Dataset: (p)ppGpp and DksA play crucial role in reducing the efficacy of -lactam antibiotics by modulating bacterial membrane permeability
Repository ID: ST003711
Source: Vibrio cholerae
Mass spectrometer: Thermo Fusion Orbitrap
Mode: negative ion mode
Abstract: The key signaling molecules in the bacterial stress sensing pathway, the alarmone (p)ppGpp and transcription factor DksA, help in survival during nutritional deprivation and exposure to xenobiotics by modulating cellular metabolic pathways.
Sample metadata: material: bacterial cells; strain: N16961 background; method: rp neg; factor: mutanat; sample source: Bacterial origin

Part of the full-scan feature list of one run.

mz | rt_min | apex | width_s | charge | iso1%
430.9284 | 12.17 | 8.6e3 | 30 | - | -
228.9030 | 12.17 | 7.6e3 | 41 | - | -
640.8401 | 12.17 | 7.5e3 | 21 | - | -
401.8534 | 12.17 | 6.7e3 | 34 | - | -
146.9828 | 12.17 | 6.4e3 | 37 | - | -
498.9161 | 12.17 | 5.9e3 | 34 | - | -
145.9496 | 12.17 | 5.8e3 | 41 | - | -
76.9878 | 12.17 | 4.7e3 | 64 | - | -
734.8297 | 12.17 | 4.5e3 | 30 | - | -
572.8521 | 12.20 | 1.6e4 | 27 | - | -
240.9289 | 12.20 | 1.5e4 | 60 | - | -
162.9398 | 12.20 | 1.5e4 | 35 | - | -
650.8686 | 12.20 | 1.2e4 | 34 | - | -
453.8674 | 12.20 | 1.1e4 | 32 | - | -
588.8261 | 12.20 | 9.6e3 | 23 | - | -
344.9115 | 12.20 | 9.6e3 | 37 | - | -
396.8912 | 12.20 | 7.8e3 | 35 | - | -
728.8126 | 12.20 | 7.0e3 | 25 | - | -
527.8720 | 12.20 | 5.7e3 | 53 | - | -
407.8711 | 12.20 | 5.0e3 | 27 | - | -
187.9344 | 12.20 | 4.9e3 | 21 | - | -
130.9790 | 12.20 | 4.1e3 | 16 | - | -
530.8673 | 12.22 | 2.1e4 | 37 | - | -
264.9346 | 12.22 | 1.9e4 | 37 | - | -
374.9067 | 12.22 | 1.9e4 | 43 | - | -
400.9096 | 12.22 | 1.8e4 | 37 | - | -
520.9105 | 12.22 | 1.5e4 | 48 | - | -
468.8970 | 12.22 | 1.3e4 | 37 | - | -
510.8816 | 12.22 | 1.1e4 | 43 | - | -
666.8426 | 12.22 | 1.0e4 | 30 | - | -
349.9122 | 12.22 | 1.0e4 | 37 | - | -
254.9058 | 12.22 | 8.7e3 | 16 | - | -
298.8876 | 12.22 | 7.0e3 | 25 | - | -
480.8863 | 12.22 | 6.8e3 | 46 | - | -
325.9065 | 12.22 | 6.6e3 | 51 | - | -
281.9248 | 12.22 | 6.4e3 | 41 | - | -
667.8588 | 12.22 | 6.4e3 | 28 | - | -
364.9386 | 12.22 | 5.8e3 | 21 | - | -
582.8810 | 12.25 | 2.4e4 | 41 | - | -
462.8798 | 12.25 | 2.0e4 | 35 | - | -
379.9312 | 12.25 | 1.3e4 | 37 | - | -
170.9442 | 12.25 | 1.2e4 | 60 | - | -
459.8845 | 12.25 | 7.0e3 | 50 | - | -
615.8449 | 12.25 | 6.8e3 | 35 | - | -
313.8807 | 12.25 | 5.6e3 | 82 | - | -
392.8779 | 12.25 | 3.9e3 | 11 | - | -
333.9383 | 12.28 | 3.5e4 | 64 | - | -
452.9231 | 12.28 | 2.5e4 | 60 | - | -
401.9257 | 12.28 | 2.1e4 | 51 | - | -
598.8547 | 12.28 | 1.6e4 | 35 | - | -
469.9132 | 12.28 | 1.5e4 | 48 | - | -
323.9094 | 12.28 | 1.5e4 | 53 | - | -
204.9568 | 12.28 | 1.0e4 | 43 | - | -
322.8933 | 12.28 | 8.7e3 | 25 | - | -
214.9535 | 12.28 | 6.1e3 | 25 | - | -
447.9186 | 12.28 | 4.7e3 | 28 | - | -
683.8323 | 12.28 | 4.5e3 | 20 | - | -
132.0301 | 12.28 | 4.1e3 | 41 | - | -
147.9628 | 12.31 | 1.4e4 | 39 | - | -
442.8942 | 12.31 | 1.4e4 | 44 | - | -
91.0141 | 12.31 | 1.3e4 | 21 | - | -
588.8980 | 12.31 | 1.0e4 | 44 | - | -
604.8721 | 12.31 | 7.5e3 | 25 | - | -
553.8746 | 12.31 | 6.5e3 | 34 | - | -
376.9038 | 12.31 | 6.4e3 | 48 | - | -
656.8133 | 12.31 | 5.9e3 | 25 | - | -
172.9413 | 12.31 | 4.9e3 | 30 | - | -
269.2125 | 12.31 | 4.9e3 | 44 | - | -
367.9068 | 12.31 | 4.1e3 | 11 | - | -
656.8855 | 12.31 | 3.7e3 | 28 | - | -
332.9221 | 12.34 | 2.0e4 | 41 | - | -
391.8969 | 12.34 | 1.1e4 | 41 | - | -
296.8905 | 12.34 | 8.8e3 | 50 | - | -
485.8872 | 12.34 | 7.6e3 | 39 | - | -
718.8557 | 12.34 | 6.3e3 | 23 | - | -
578.8692 | 12.34 | 6.0e3 | 37 | - | -
526.8559 | 12.34 | 5.2e3 | 20 | - | -
143.1076 | 12.34 | 4.4e3 | 21 | - | -
154.9741 | 12.37 | 3.0e4 | 44 | - | -
90.9934 | 12.37 | 1.9e4 | 16 | - | -
536.8843 | 12.37 | 1.2e4 | 34 | - | -
90.9952 | 12.37 | 8.5e3 | 27 | - | -
130.9575 | 12.37 | 5.2e3 | 69 | - | -
410.8655 | 12.37 | 4.8e3 | 28 | - | -
315.8776 | 12.37 | 4.5e3 | 18 | - | -
131.9799 | 12.37 | 4.3e3 | 25 | - | -
308.9163 | 12.40 | 1.1e4 | 51 | - | -
486.9035 | 12.40 | 5.2e3 | 53 | - | -
393.8940 | 12.40 | 4.8e3 | 51 | - | -
230.9001 | 12.40 | 4.4e3 | 32 | - | -
193.0354 | 12.40 | 3.7e3 | 12 | - | -
255.9220 | 12.43 | 1.3e4 | 59 | - | -
417.8997 | 12.43 | 1.1e4 | 30 | - | -
339.8835 | 12.43 | 6.3e3 | 35 | - | -
364.8780 | 12.43 | 5.7e3 | 27 | - | -
672.8598 | 12.43 | 4.2e3 | 16 | - | -
708.8274 | 12.43 | 4.0e3 | 12 | - | -
523.8516 | 12.43 | 3.3e3 | 14 | - | -
204.9245 | 12.43 | 3.1e3 | 18 | - | -
114.9897 | 12.46 | 1.0e4 | 30 | - | -
244.9717 | 12.46 | 8.9e3 | 35 | - | -
144.9432 | 12.46 | 2.9e3 | 25 | - | -
280.9383 | 12.49 | 1.6e4 | 27 | - | -
201.9324 | 12.49 | 7.7e3 | 16 | - | -
605.8883 | 12.49 | 5.7e3 | 67 | - | -
548.8738 | 12.49 | 5.1e3 | 18 | - | -
330.9210 | 12.49 | 4.8e3 | 25 | - | -
173.1183 | 12.49 | 4.3e3 | 14 | - | -
330.8994 | 12.49 | 3.5e3 | 11 | - | -
218.9344 | 12.49 | 3.3e3 | 19 | - | -
464.8785 | 12.49 | 3.2e3 | 16 | - | -
537.9006 | 12.52 | 1.1e4 | 39 | - | -
166.9941 | 12.52 | 5.0e3 | 30 | - | -
475.8584 | 12.52 | 4.8e3 | 23 | - | -
298.9435 | 12.52 | 4.5e3 | 53 | - | -
596.6670 | 12.52 | 3.4e3 | 19 | - | -
196.9469 | 12.52 | 3.3e3 | 21 | - | -
96.9694 | 12.55 | 3.8e4 | 32 | - | -
184.9503 | 12.55 | 8.6e3 | 37 | - | -
219.9516 | 12.55 | 5.5e3 | 66 | - | -
340.8997 | 12.55 | 5.1e3 | 69 | - | -
202.9610 | 12.55 | 4.2e3 | 18 | - | -
126.9791 | 12.55 | 3.8e3 | 19 | - | -
315.9337 | 12.55 | 3.0e3 | 16 | - | -
595.8596 | 12.58 | 3.6e3 | 19 | - | -
232.9351 | 12.58 | 3.4e3 | 14 | - | -
134.0471 | 12.61 | 3.4e4 | 73 | - | -
172.9579 | 12.61 | 5.5e3 | 44 | - | -
186.9340 | 12.61 | 4.1e3 | 27 | - | -
73.0293 | 12.61 | 3.8e3 | 30 | - | -
594.8434 | 12.61 | 3.4e3 | 21 | - | -
307.8959 | 12.61 | 3.2e3 | 12 | - | -
155.0712 | 12.64 | 4.0e3 | 44 | - | -
388.9129 | 12.64 | 3.5e3 | 19 | - | -
254.9266 | 12.64 | 2.8e3 | 7 | - | -
179.0350 | 12.64 | 2.7e3 | 28 | - | -
320.9534 | 12.67 | 8.6e3 | 41 | - | -
232.9445 | 12.67 | 5.1e3 | 34 | - | -
111.0086 | 12.67 | 3.0e3 | 21 | - | -
177.9569 | 12.70 | 1.3e4 | 73 | - | -
203.9367 | 12.70 | 3.1e3 | 23 | - | -
270.9710 | 12.73 | 1.7e4 | 43 | - | -
238.9371 | 12.73 | 4.8e3 | 80 | - | -
554.8905 | 12.73 | 3.7e3 | 18 | - | -
242.9759 | 12.76 | 1.2e4 | 43 | - | -
164.9984 | 12.76 | 7.1e3 | 41 | - | -
561.5406 | 12.76 | 4.6e3 | 25 | - | -
193.9520 | 12.76 | 4.4e3 | 11 | - | -
507.8760 | 12.76 | 4.0e3 | 11 | - | -
233.8611 | 12.76 | 3.2e3 | 16 | - | -
101.0242 | 12.79 | 3.1e4 | 44 | - | -
177.9662 | 12.79 | 2.4e3 | 11 | - | -
192.9934 | 12.82 | 3.2e4 | 46 | - | -
199.8869 | 12.82 | 3.8e3 | 11 | - | -
90.9953 | 12.85 | 1.0e4 | 16 | - | -
365.8846 | 12.85 | 3.8e3 | 43 | - | -
155.0348 | 12.85 | 3.4e3 | 23 | - | -
364.8964 | 12.85 | 3.3e3 | 9 | - | -
136.8630 | 12.87 | 2.1e4 | 62 | - | -
444.8906 | 12.87 | 4.6e3 | 66 | - | -
202.9610 | 12.87 | 4.0e3 | 28 | - | -
88.9879 | 12.87 | 3.7e3 | 21 | - | -
201.1133 | 12.87 | 3.3e3 | 12 | - | -
213.1133 | 12.87 | 3.2e3 | 27 | - | -
159.9862 | 12.87 | 2.6e3 | 14 | - | -
152.9253 | 12.90 | 4.1e3 | 32 | - | -
143.1076 | 12.90 | 4.0e3 | 32 | - | -
442.9127 | 12.90 | 3.7e3 | 14 | - | -
91.0142 | 12.93 | 1.2e4 | 23 | - | -
344.9114 | 12.93 | 4.1e3 | 29 | - | -
255.2332 | 12.93 | 4.1e3 | 18 | - | -
606.6548 | 12.93 | 3.9e3 | 18 | - | -
297.9008 | 12.93 | 3.7e3 | 16 | - | -
380.9003 | 12.93 | 3.3e3 | 23 | - | -
356.9200 | 12.96 | 8.0e3 | 62 | - | -
91.2349 | 12.96 | 6.7e3 | 44 | - | -
135.0311 | 12.96 | 5.1e3 | 32 | - | -
203.8863 | 12.96 | 3.8e3 | 25 | - | -
426.0224 | 12.96 | 3.0e3 | 18 | - | -
111.0086 | 12.99 | 6.0e3 | 21 | - | -
132.0300 | 12.99 | 3.8e3 | 27 | - | -
292.9584 | 12.99 | 3.6e3 | 23 | - | -
418.8891 | 12.99 | 3.0e3 | 12 | - | -
403.9074 | 12.99 | 2.7e3 | 11 | - | -
112.9705 | 12.99 | 2.6e3 | 9 | - | -
596.1656 | 13.02 | 1.3e4 | 64 | - | -
334.9397 | 13.02 | 4.9e3 | 68 | - | -
147.9700 | 13.02 | 4.3e3 | 27 | - | -
318.9298 | 13.02 | 4.1e3 | 14 | - | -
222.9501 | 13.02 | 4.0e3 | 43 | - | -
222.9847 | 13.02 | 3.4e3 | 53 | - | -
321.9047 | 13.02 | 3.3e3 | 16 | - | -
204.9934 | 13.02 | 3.1e3 | 23 | - | -
354.9454 | 13.02 | 3.0e3 | 14 | - | -
431.9023 | 13.02 | 2.5e3 | 16 | - | -
114.9897 | 13.05 | 8.4e3 | 41 | - | -
229.0120 | 13.05 | 3.0e3 | 23 | - | -
285.9432 | 13.05 | 2.9e3 | 32 | - | -
260.9321 | 13.05 | 2.4e3 | 18 | - | -
196.9439 | 13.08 | 1.4e4 | 75 | - | -
